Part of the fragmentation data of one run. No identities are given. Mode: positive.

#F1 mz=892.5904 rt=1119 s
	(118.085 63)
	(137.127 55)
	(152.077 60)
	(163.151 63)
	(187.099 52)
	(188.090 232)
	(220.049 59)
	(265.248 57)
	(266.996 55)
	(284.131 55)
	(323.131 53)
	(428.993 60)
	(537.214 55)
	(567.222 76)
	(589.518 999)
	(590.520 432)
	(591.527 113)
	(600.726 51)
	(630.143 56)
	(685.211 52)
	(794.281 55)
	(838.546 55)

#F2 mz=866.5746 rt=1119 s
	(156.184 49)
	(164.917 52)
	(206.098 40)
	(215.071 41)
	(217.088 66)
	(220.034 54)
	(221.076 45)
	(239.240 50)
	(285.146 44)
	(296.130 41)
	(314.290 40)
	(473.350 56)
	(484.776 40)
	(532.168 42)
	(563.504 999)
	(564.505 373)
	(565.502 110)
	(574.227 48)
	(605.749 43)
	(749.231 46)
	(782.525 52)
	(830.587 41)

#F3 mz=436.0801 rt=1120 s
	(122.096 58)
	(127.078 81)
	(137.071 74)
	(153.058 88)
	(178.071 999)
	(179.066 68)
	(201.120 61)
	(206.069 120)
	(207.062 58)
	(208.078 60)
	(217.092 70)
	(224.078 661)
	(225.159 69)
	(234.038 59)
	(250.156 58)
	(251.158 68)
	(254.105 62)
	(305.063 75)
	(333.125 65)
	(390.176 79)
	(420.130 62)
	(434.244 64)

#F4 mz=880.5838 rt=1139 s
	(114.030 90)
	(121.093 70)
	(149.133 65)
	(188.098 133)
	(269.087 65)
	(286.068 75)
	(299.056 73)
	(299.716 92)
	(304.081 104)
	(536.199 65)
	(549.487 116)
	(561.326 67)
	(575.501 660)
	(576.504 448)
	(577.516 999)
	(578.524 529)
	(579.520 177)
	(601.852 68)
	(761.473 89)
	(796.558 92)
	(797.546 97)
	(862.588 82)

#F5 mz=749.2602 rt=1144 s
	(98.983 82)
	(127.065 63)
	(145.096 79)
	(161.137 79)
	(164.147 65)
	(184.072 213)
	(185.078 111)
	(201.054 74)
	(235.106 98)
	(243.083 64)
	(271.132 75)
	(303.115 66)
	(329.152 90)
	(569.268 77)
	(589.532 110)
	(604.552 67)
	(608.555 63)
	(611.502 75)
	(613.245 91)
	(659.271 188)
	(660.278 68)
	(749.260 999)

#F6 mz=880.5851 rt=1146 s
	(97.111 72)
	(122.062 71)
	(188.091 106)
	(188.114 45)
	(190.056 61)
	(219.206 57)
	(220.036 73)
	(251.229 49)
	(265.256 113)
	(290.167 49)
	(304.053 53)
	(304.081 115)
	(373.986 52)
	(419.195 49)
	(563.501 86)
	(575.507 544)
	(576.503 294)
	(577.518 999)
	(578.519 385)
	(579.532 140)
	(842.561 51)
	(843.566 56)

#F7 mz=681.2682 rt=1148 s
	(111.061 33)
	(113.094 41)
	(175.085 36)
	(179.108 32)
	(209.081 38)
	(219.096 35)
	(272.015 46)
	(319.073 34)
	(355.144 33)
	(365.181 35)
	(371.171 32)
	(536.482 32)
	(545.269 38)
	(591.273 309)
	(592.286 105)
	(593.283 42)
	(607.271 33)
	(635.269 94)
	(636.264 59)
	(661.899 33)
	(679.263 44)
	(681.274 999)

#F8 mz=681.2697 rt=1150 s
	(99.080 46)
	(116.076 50)
	(136.062 52)
	(170.168 51)
	(173.122 54)
	(193.083 58)
	(207.057 41)
	(223.098 44)
	(269.260 54)
	(271.073 42)
	(287.143 45)
	(293.040 42)
	(319.218 44)
	(365.195 59)
	(369.237 55)
	(387.161 42)
	(397.172 42)
	(532.069 48)
	(591.281 133)
	(592.285 66)
	(593.289 55)
	(681.271 999)

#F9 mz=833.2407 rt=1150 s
	(131.033 177)
	(167.054 443)
	(168.055 107)
	(173.100 119)
	(221.082 115)
	(225.041 408)
	(239.096 613)
	(240.101 190)
	(265.108 204)
	(281.049 127)
	(285.009 190)
	(299.064 999)
	(300.062 143)
	(301.058 125)
	(355.070 768)
	(356.072 438)
	(357.068 494)
	(359.025 382)
	(373.087 105)
	(415.036 235)
	(416.030 203)
	(429.089 202)

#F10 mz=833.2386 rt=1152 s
	(131.035 123)
	(149.043 111)
	(164.008 92)
	(167.056 239)
	(173.095 154)
	(221.085 124)
	(225.043 180)
	(239.098 199)
	(265.113 267)
	(281.055 132)
	(299.064 435)
	(301.055 109)
	(344.975 86)
	(355.068 999)
	(356.071 290)
	(357.068 187)
	(359.031 170)
	(360.037 93)
	(373.084 109)
	(415.033 181)
	(429.094 152)
	(431.089 130)

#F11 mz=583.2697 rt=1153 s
	(106.025 64)
	(116.081 59)
	(120.084 53)
	(128.070 51)
	(141.119 51)
	(144.072 51)
	(161.095 58)
	(200.022 58)
	(205.048 56)
	(209.155 51)
	(214.119 50)
	(255.079 52)
	(267.143 57)
	(270.201 71)
	(280.248 54)
	(287.149 127)
	(324.293 57)
	(379.241 57)
	(403.193 52)
	(427.178 52)
	(558.038 61)
	(583.274 999)

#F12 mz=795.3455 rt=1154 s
	(133.067 34)
	(207.128 31)
	(237.109 45)
	(237.144 30)
	(243.113 34)
	(259.158 29)
	(288.162 48)
	(291.180 30)
	(297.136 40)
	(309.139 29)
	(534.139 32)
	(565.334 30)
	(576.496 35)
	(624.504 31)
	(658.266 30)
	(660.339 38)
	(705.338 97)
	(706.360 47)
	(732.346 31)
	(734.476 90)
	(749.333 43)
	(795.343 999)

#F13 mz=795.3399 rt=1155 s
	(155.073 38)
	(161.140 39)
	(164.923 78)
	(166.091 35)
	(173.137 36)
	(175.139 42)
	(193.041 35)
	(211.045 40)
	(326.159 42)
	(351.177 40)
	(379.216 34)
	(447.215 33)
	(477.362 33)
	(615.034 33)
	(659.334 65)
	(659.391 33)
	(672.252 43)
	(680.481 39)
	(705.363 74)
	(734.482 57)
	(749.343 66)
	(795.346 999)

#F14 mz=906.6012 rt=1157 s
	(95.089 40)
	(111.113 53)
	(132.063 74)
	(136.076 34)
	(137.136 35)
	(209.099 34)
	(219.092 49)
	(220.039 95)
	(251.210 34)
	(265.247 49)
	(286.066 52)
	(287.170 36)
	(326.060 43)
	(401.224 46)
	(468.303 42)
	(575.508 52)
	(577.511 47)
	(603.535 999)
	(604.539 468)
	(605.543 99)
	(822.561 55)
	(870.573 35)

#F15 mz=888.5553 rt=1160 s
	(121.101 20)
	(123.117 22)
	(135.115 28)
	(188.094 40)
	(206.022 22)
	(206.103 32)
	(220.036 72)
	(228.080 23)
	(265.257 36)
	(268.059 38)
	(286.066 21)
	(290.038 55)
	(304.077 33)
	(326.060 174)
	(563.501 16)
	(589.519 999)
	(590.520 107)
	(684.462 17)
	(685.461 18)
	(808.544 41)
	(874.608 17)
	(888.553 71)

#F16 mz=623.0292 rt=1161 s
	(269.933 36)
	(289.944 65)
	(290.927 47)
	(291.939 47)
	(311.946 37)
	(331.952 105)
	(333.949 39)
	(351.962 71)
	(353.955 42)
	(393.969 170)
	(395.970 48)
	(413.977 130)
	(415.975 113)
	(455.985 147)
	(457.986 51)
	(475.993 198)
	(477.988 379)
	(478.993 37)
	(540.006 809)
	(541.009 106)
	(558.016 312)
	(623.031 999)

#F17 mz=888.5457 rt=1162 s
	(123.114 19)
	(152.073 21)
	(170.078 20)
	(188.094 19)
	(206.016 63)
	(220.037 59)
	(265.247 25)
	(268.056 28)
	(286.069 35)
	(290.045 66)
	(304.077 18)
	(308.054 51)
	(326.061 207)
	(558.308 22)
	(563.488 24)
	(589.519 999)
	(590.520 116)
	(683.454 24)
	(808.537 33)
	(874.584 24)
	(884.362 20)
	(888.549 55)

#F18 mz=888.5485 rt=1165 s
	(95.085 21)
	(152.071 19)
	(164.013 30)
	(170.085 15)
	(206.020 41)
	(220.038 43)
	(233.225 48)
	(247.240 23)
	(251.237 16)
	(268.051 23)
	(286.068 35)
	(290.040 76)
	(304.081 41)
	(308.050 26)
	(326.065 198)
	(589.517 999)
	(590.521 123)
	(683.461 15)
	(683.492 26)
	(808.554 67)
	(856.604 24)
	(888.557 98)

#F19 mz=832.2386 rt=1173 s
	(167.055 141)
	(221.085 137)
	(225.042 152)
	(239.094 468)
	(240.096 106)
	(241.094 71)
	(281.050 105)
	(285.008 112)
	(299.060 610)
	(300.061 145)
	(301.060 67)
	(355.071 999)
	(356.072 299)
	(357.070 133)
	(359.030 281)
	(360.028 73)
	(415.032 220)
	(416.040 83)
	(417.033 68)
	(429.088 138)
	(430.090 90)
	(503.109 80)

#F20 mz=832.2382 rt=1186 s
	(167.055 268)
	(221.083 97)
	(222.090 71)
	(225.041 178)
	(239.095 462)
	(240.094 86)
	(281.053 163)
	(285.008 147)
	(299.063 521)
	(300.060 203)
	(341.019 77)
	(355.070 999)
	(356.073 314)
	(357.063 176)
	(359.028 141)
	(373.083 75)
	(415.041 158)
	(416.035 94)
	(418.998 116)
	(429.086 105)
	(430.085 74)
	(503.107 99)

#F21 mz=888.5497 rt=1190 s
	(101.054 31)
	(188.092 72)
	(206.018 53)
	(220.038 128)
	(228.080 50)
	(265.251 35)
	(286.069 29)
	(290.039 170)
	(291.052 50)
	(304.079 30)
	(308.056 95)
	(326.062 501)
	(563.506 40)
	(564.501 43)
	(585.480 31)
	(589.521 999)
	(590.526 156)
	(683.467 48)
	(726.506 38)
	(808.548 33)
	(852.547 31)
	(888.552 163)

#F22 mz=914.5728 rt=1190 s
	(120.968 67)
	(135.115 57)
	(164.007 102)
	(206.018 129)
	(228.087 86)
	(280.065 71)
	(290.036 257)
	(291.047 74)
	(292.049 64)
	(308.048 77)
	(326.060 999)
	(327.068 159)
	(589.515 93)
	(590.522 96)
	(709.463 79)
	(752.509 58)
	(878.548 88)
	(910.560 64)
	(911.628 85)
	(912.533 62)
	(912.566 73)
	(914.574 376)

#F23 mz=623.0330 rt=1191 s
	(245.932 52)
	(269.934 42)
	(289.941 74)
	(290.926 56)
	(291.941 46)
	(311.946 57)
	(329.955 48)
	(331.956 96)
	(333.947 50)
	(351.962 49)
	(353.957 62)
	(393.968 220)
	(413.976 134)
	(415.973 126)
	(455.987 187)
	(457.978 56)
	(475.994 173)
	(477.988 365)
	(540.005 876)
	(541.005 110)
	(558.016 291)
	(623.031 999)

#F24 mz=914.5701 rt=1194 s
	(97.066 59)
	(164.005 137)
	(197.077 54)
	(206.014 111)
	(211.086 56)
	(228.083 112)
	(290.039 406)
	(291.037 67)
	(295.183 87)
	(308.054 164)
	(309.057 70)
	(326.062 999)
	(327.062 87)
	(467.791 58)
	(502.339 57)
	(554.006 79)
	(589.517 108)
	(611.490 77)
	(611.516 80)
	(709.474 120)
	(878.565 73)
	(914.575 464)

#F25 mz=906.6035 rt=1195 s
	(97.069 91)
	(152.075 75)
	(188.090 90)
	(206.106 92)
	(220.017 80)
	(220.037 75)
	(247.246 72)
	(286.054 82)
	(290.052 145)
	(308.102 96)
	(326.058 96)
	(473.208 72)
	(589.508 77)
	(603.539 999)
	(604.540 633)
	(605.539 153)
	(823.582 112)
	(851.339 79)
	(888.622 77)
	(903.126 73)
	(903.615 77)
	(904.574 92)

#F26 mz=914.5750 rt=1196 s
	(164.015 113)
	(164.042 93)
	(206.014 212)
	(228.087 90)
	(280.968 91)
	(290.039 541)
	(291.038 108)
	(308.060 126)
	(319.230 81)
	(326.061 999)
	(327.066 164)
	(337.992 84)
	(589.508 140)
	(611.507 98)
	(709.479 207)
	(790.505 143)
	(791.500 112)
	(885.672 80)
	(910.584 122)
	(911.549 136)
	(912.575 108)
	(914.574 739)

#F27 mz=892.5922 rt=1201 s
	(95.086 46)
	(188.090 108)
	(206.029 57)
	(220.047 58)
	(221.037 41)
	(265.251 35)
	(286.067 39)
	(290.035 87)
	(291.045 40)
	(304.088 51)
	(305.919 46)
	(325.284 37)
	(326.061 121)
	(339.285 38)
	(589.521 999)
	(590.459 55)
	(590.522 330)
	(591.535 157)
	(726.491 41)
	(808.558 58)
	(889.529 38)
	(889.566 51)

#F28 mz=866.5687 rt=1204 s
	(132.983 34)
	(152.068 31)
	(206.098 44)
	(210.996 31)
	(220.036 79)
	(228.980 35)
	(239.230 44)
	(268.052 51)
	(304.082 52)
	(402.956 29)
	(554.016 71)
	(563.504 999)
	(564.504 503)
	(565.504 111)
	(565.555 34)
	(566.509 31)
	(748.472 44)
	(749.497 51)
	(782.531 65)
	(783.553 37)
	(863.574 39)
	(864.566 40)

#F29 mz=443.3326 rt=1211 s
	(134.017 49)
	(142.967 52)
	(184.895 63)
	(186.988 70)
	(197.025 72)
	(261.990 52)
	(262.951 95)
	(267.077 58)
	(270.161 56)
	(280.979 73)
	(284.190 55)
	(299.138 50)
	(302.989 57)
	(314.174 50)
	(317.345 54)
	(327.977 50)
	(376.201 72)
	(376.287 49)
	(382.234 56)
	(399.232 135)
	(441.322 100)
	(443.333 999)

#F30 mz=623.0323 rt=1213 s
	(125.992 75)
	(158.967 286)
	(216.923 279)
	(218.917 105)
	(226.951 431)
	(247.940 61)
	(269.932 71)
	(289.942 101)
	(331.953 101)
	(334.929 61)
	(352.898 79)
	(393.963 215)
	(413.981 135)
	(415.973 191)
	(455.985 165)
	(475.994 191)
	(477.988 474)
	(540.008 747)
	(541.006 164)
	(558.011 126)
	(619.430 143)
	(623.030 999)

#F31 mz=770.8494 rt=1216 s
	(158.964 154)
	(216.925 22)
	(226.952 999)
	(227.954 62)
	(230.998 17)
	(254.784 13)
	(294.916 20)
	(294.942 58)
	(298.021 17)
	(362.865 12)
	(362.931 253)
	(363.927 22)
	(377.256 14)
	(430.858 20)
	(430.919 108)
	(432.941 12)
	(498.893 14)
	(564.811 17)
	(566.872 25)
	(634.857 14)
	(710.558 15)
	(767.415 12)

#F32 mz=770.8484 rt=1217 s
	(158.965 125)
	(164.991 16)
	(184.073 11)
	(200.951 16)
	(226.916 11)
	(226.951 999)
	(227.958 35)
	(228.955 19)
	(274.969 12)
	(294.940 49)
	(312.042 13)
	(362.926 265)
	(363.928 15)
	(430.915 171)
	(498.901 37)
	(566.891 12)
	(634.884 15)
	(702.883 11)

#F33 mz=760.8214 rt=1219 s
	(135.002 40)
	(158.961 320)
	(200.952 79)
	(216.924 407)
	(218.923 119)
	(226.951 999)
	(227.964 40)
	(284.907 95)
	(285.000 39)
	(297.004 47)
	(301.215 36)
	(311.138 36)
	(323.052 36)
	(336.917 51)
	(352.895 297)
	(354.898 105)
	(362.925 169)
	(420.885 242)
	(422.877 91)
	(488.875 71)
	(692.506 41)
	(692.985 55)

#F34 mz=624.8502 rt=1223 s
	(158.962 33)
	(216.920 73)
	(218.920 14)
	(226.950 91)
	(349.955 10)
	(351.955 17)
	(352.896 20)
	(354.939 21)
	(393.968 42)
	(415.971 17)
	(475.993 18)
	(477.989 40)
	(478.993 13)
	(540.009 132)
	(541.009 11)
	(558.025 38)
	(622.028 999)
	(623.031 201)

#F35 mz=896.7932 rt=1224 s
	(159.968 69)
	(216.931 191)
	(218.921 76)
	(220.035 95)
	(226.952 999)
	(284.899 91)
	(352.903 301)
	(354.902 131)
	(362.930 233)
	(420.888 258)
	(421.882 66)
	(422.882 101)
	(430.915 251)
	(556.857 132)
	(589.518 290)
	(590.525 271)
	(591.526 172)
	(592.511 68)
	(760.480 88)
	(760.531 79)
	(761.492 85)
	(893.582 65)

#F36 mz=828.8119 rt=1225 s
	(132.985 97)
	(158.963 278)
	(167.057 131)
	(200.957 119)
	(216.921 366)
	(226.950 999)
	(251.033 91)
	(270.973 80)
	(282.975 93)
	(284.912 86)
	(294.934 123)
	(299.061 171)
	(352.896 386)
	(354.897 172)
	(355.074 102)
	(362.922 109)
	(420.892 174)
	(422.914 80)
	(430.911 131)
	(488.863 194)
	(760.479 450)
	(761.480 230)

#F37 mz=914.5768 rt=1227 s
	(140.068 93)
	(158.962 104)
	(206.016 142)
	(216.919 205)
	(226.950 74)
	(232.894 85)
	(242.924 99)
	(290.038 360)
	(308.044 178)
	(326.060 999)
	(327.059 110)
	(362.930 85)
	(430.907 93)
	(549.499 76)
	(611.499 91)
	(709.477 148)
	(711.478 108)
	(752.516 81)
	(775.503 110)
	(910.528 80)
	(911.561 93)
	(914.572 471)

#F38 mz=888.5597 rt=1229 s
	(188.091 87)
	(206.021 71)
	(220.036 43)
	(226.954 48)
	(228.086 47)
	(286.064 102)
	(290.042 281)
	(291.046 49)
	(308.052 131)
	(326.061 740)
	(327.059 110)
	(328.054 43)
	(415.215 82)
	(563.515 142)
	(586.484 48)
	(589.520 999)
	(590.519 159)
	(642.999 49)
	(683.450 100)
	(760.489 78)
	(870.568 52)
	(888.553 211)

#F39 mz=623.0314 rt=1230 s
	(204.974 40)
	(269.940 51)
	(289.944 34)
	(290.924 37)
	(331.954 47)
	(333.947 33)
	(351.956 64)
	(393.968 154)
	(413.970 87)
	(415.971 90)
	(455.987 118)
	(457.987 38)
	(475.992 131)
	(477.985 252)
	(479.000 34)
	(540.005 708)
	(541.012 103)
	(558.015 214)
	(623.031 999)

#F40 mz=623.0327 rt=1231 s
	(274.928 32)
	(289.935 36)
	(290.928 37)
	(329.955 42)
	(331.951 76)
	(333.946 41)
	(351.959 53)
	(354.934 33)
	(373.962 31)
	(393.971 159)
	(413.975 92)
	(415.972 118)
	(455.991 159)
	(457.987 48)
	(475.996 139)
	(477.991 248)
	(478.985 34)
	(540.006 621)
	(541.010 117)
	(558.018 259)
	(559.019 31)
	(623.033 999)

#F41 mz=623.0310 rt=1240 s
	(269.939 36)
	(287.951 42)
	(289.943 56)
	(311.947 35)
	(331.953 101)
	(333.947 43)
	(351.960 104)
	(353.956 62)
	(354.945 37)
	(373.961 49)
	(393.971 219)
	(413.976 142)
	(415.970 114)
	(455.987 140)
	(457.985 66)
	(475.994 210)
	(477.992 367)
	(540.005 899)
	(541.004 98)
	(558.017 269)
	(559.018 46)
	(623.032 999)

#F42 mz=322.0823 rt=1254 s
	(95.092 87)
	(128.046 75)
	(135.031 154)
	(152.056 999)
	(153.039 284)
	(156.891 81)
	(161.008 69)
	(166.087 80)
	(168.080 80)
	(170.958 81)
	(174.036 70)
	(174.064 79)
	(179.091 78)
	(180.038 83)
	(191.968 82)
	(202.073 72)
	(202.898 78)
	(246.948 78)
	(261.962 83)
	(284.923 85)
	(285.091 72)
	(287.998 76)

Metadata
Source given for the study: Colostethus panamansis
Instrument: maXis
Study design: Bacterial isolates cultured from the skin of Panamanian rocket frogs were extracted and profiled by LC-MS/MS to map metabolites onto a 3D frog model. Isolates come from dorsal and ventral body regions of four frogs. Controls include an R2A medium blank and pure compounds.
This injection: medium: R2A broth; extract: ethyl acetate; setting: dorsal skin
Study: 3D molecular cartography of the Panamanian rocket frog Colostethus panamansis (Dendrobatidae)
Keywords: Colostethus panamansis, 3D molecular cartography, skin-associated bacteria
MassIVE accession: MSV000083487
